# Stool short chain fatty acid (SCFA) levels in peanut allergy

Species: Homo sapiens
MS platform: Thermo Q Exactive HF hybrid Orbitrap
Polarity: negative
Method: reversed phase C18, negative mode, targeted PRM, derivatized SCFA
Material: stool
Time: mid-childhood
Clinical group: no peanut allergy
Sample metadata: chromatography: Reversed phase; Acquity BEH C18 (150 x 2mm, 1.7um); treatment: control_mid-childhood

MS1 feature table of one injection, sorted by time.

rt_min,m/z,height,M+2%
5.07,219.0997,1.0e4,-
5.08,199.0065,1.2e4,-
5.08,180.9574,1.0e4,-
5.09,257.9191,1.4e4,-
5.09,272.0792,1.0e4,-
5.09,171.8312,1.1e4,-
5.10,211.0388,1.6e4,-
5.10,156.0769,1.1e4,-
5.10,206.1043,1.0e4,-
5.10,182.9209,2.6e4,-
5.10,303.1213,1.3e4,-
5.11,242.1046,1.8e4,-
5.11,302.1009,1.4e4,-
5.11,201.0413,1.2e4,-
5.11,303.0849,1.1e4,-
5.11,174.9141,1.0e4,-
5.12,158.0562,1.4e4,-
5.12,175.0263,1.3e4,-
5.12,152.0820,1.2e4,-
5.12,226.0580,1.2e4,-
5.12,227.1049,1.2e4,-
5.12,220.0725,1.1e4,-
5.12,268.1054,1.1e4,-
5.13,163.0265,1.0e4,-
5.13,216.0520,1.4e4,-
5.13,202.0618,1.4e4,-
5.13,179.0455,1.3e4,-
5.13,175.0268,1.3e4,-
5.13,186.0667,1.2e4,-
5.13,272.0902,1.1e4,-
5.13,172.0720,1.0e4,-
5.13,180.0519,1.3e4,-
5.14,182.9209,2.5e4,-
5.14,312.1217,1.2e4,-
5.15,328.1166,1.3e4,-
5.15,174.9963,1.1e4,-
5.15,336.8592,1.0e4,-
5.16,173.0828,2.3e4,-
5.16,153.0772,1.3e4,-
5.16,281.0891,1.1e4,-
